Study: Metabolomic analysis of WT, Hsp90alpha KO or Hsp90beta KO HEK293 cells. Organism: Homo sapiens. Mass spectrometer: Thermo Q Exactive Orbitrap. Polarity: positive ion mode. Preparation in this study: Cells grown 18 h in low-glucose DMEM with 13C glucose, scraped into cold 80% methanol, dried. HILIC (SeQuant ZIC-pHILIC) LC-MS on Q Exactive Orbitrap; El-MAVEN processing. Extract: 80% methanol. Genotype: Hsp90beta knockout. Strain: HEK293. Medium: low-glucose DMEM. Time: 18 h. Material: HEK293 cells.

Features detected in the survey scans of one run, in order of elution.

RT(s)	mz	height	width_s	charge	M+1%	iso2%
389	353.147	4.1e4	6	-	-	-
389	172.116	3.7e4	26	-	-	-
389	435.137	3.5e4	10	-	-	-
389	183.974	3.4e4	44	-	-	-
389	172.075	3.2e4	14	-	-	-
389	476.071	3.0e4	16	-	-	-
389	727.253	2.7e4	10	-	-	-
389	156.138	2.4e4	18	-	-	-
389	683.291	2.3e4	7	-	-	-
390	369.112	2.6e5	12	1	22	-
390	391.093	2.6e5	14	1	18	-
390	410.138	2.1e5	12	1	23	-
390	167.083	2.1e5	14	-	-	-
390	264.054	2.0e5	18	1	19	-
390	534.191	1.9e5	10	1	30	-
390	131.049	1.8e5	15	1	10	-
390	540.195	1.8e5	11	1	38	18
390	556.173	1.3e5	11	1	29	-
390	578.154	1.1e5	15	1	30	-
390	394.161	1.1e5	11	1	34	-
390	327.062	1.0e5	16	-	-	-
390	562.176	9.5e4	14	1	40	-
390	413.155	8.9e4	14	1	28	-
390	250.051	7.9e4	15	-	-	-
390	248.076	7.6e4	15	-	-	-
390	432.120	7.5e4	11	-	-	-
390	251.076	6.3e4	15	-	-	-
390	743.221	3.9e4	10	-	-	-
390	91.054	3.7e4	15	-	-	-
390	749.236	3.3e4	9	-	-	-
390	765.214	3.2e4	9	-	-	-
390	584.171	2.9e4	11	-	-	-
390	451.112	2.9e4	11	-	-	-
390	455.069	2.8e4	11	-	-	-
390	191.128	2.4e4	40	-	-	-
390	105.074	2.4e4	39	-	-	-
390	199.169	2.3e4	58	-	-	-
390	172.133	2.3e4	49	-	-	-
391	149.060	1.9e5	15	1	11	-
391	103.054	7.2e4	15	-	-	-
391	204.042	3.9e4	9	-	-	-
391	77.038	3.8e4	14	-	-	-
391	107.049	3.4e4	16	-	-	-
391	343.036	2.5e4	15	-	-	-
391	94.045	2.5e4	46	-	-	-
391	237.196	2.4e4	49	-	-	-
391	572.137	2.4e4	5	-	-	-
391	182.025	2.4e4	40	-	-	-
393	148.097	1.7e5	14	-	-	-
393	175.119	9.5e4	28	-	-	-
393	225.084	6.0e4	15	-	-	-
393	237.087	4.2e4	11	-	-	-
393	169.133	3.2e4	57	-	-	-
393	181.014	2.9e4	46	-	-	-
393	152.047	2.8e4	32	-	-	-
394	164.071	6.3e4	12	-	-	-
394	215.095	3.2e4	5	-	-	-
394	302.010	2.7e4	15	-	-	-
395	80.049	2.8e5	67	-	-	-
395	259.103	5.5e4	10	-	-	-
395	245.149	2.7e4	12	-	-	-
396	484.229	1.1e5	11	1	41	-
396	506.211	9.5e4	9	1	36	-
396	500.206	8.7e4	11	1	31	-
396	142.948	6.9e4	64	-	-	-
396	281.085	6.7e4	14	-	-	-
396	203.103	6.1e4	14	-	-	-
396	522.188	3.8e4	7	-	-	-
396	82.945	2.4e4	9	-	-	-
396	458.210	2.4e4	12	-	-	-
396	117.066	2.3e4	15	-	-	-
398	357.109	1.1e5	16	-	-	-
398	210.196	6.7e4	90	-	-	-
398	382.158	5.6e4	9	-	-	-
398	544.170	5.4e4	9	-	-	-
398	188.176	3.7e4	11	-	-	-
398	515.218	3.5e4	11	-	-	-
398	111.725	3.2e4	5	-	-	-
398	401.153	3.0e4	9	-	-	-
398	140.107	2.6e4	51	-	-	-
398	167.055	2.4e4	11	-	-	-
399	335.127	1.6e5	16	1	16	-
399	379.171	1.0e5	16	1	29	-
399	494.208	8.4e4	13	1	21	-
399	85.028	7.9e4	7	-	-	-
399	204.136	7.5e4	16	-	-	-
399	528.192	6.2e4	10	-	-	-
399	363.126	6.1e4	15	-	-	-
399	436.228	4.9e4	12	-	-	-
399	149.071	4.5e4	15	-	-	-
399	132.987	2.6e4	7	-	-	-
400	450.244	2.2e5	12	1	29	15
400	204.131	2.2e5	10	-	-	-
400	376.154	2.0e5	15	1	22	-
400	395.149	7.5e4	7	-	-	-
400	127.072	7.1e4	15	-	-	-
400	160.097	5.1e4	21	-	-	-
400	392.287	3.7e4	16	-	-	-
400	169.097	3.5e4	32	-	-	-
400	277.151	3.4e4	11	-	-	-
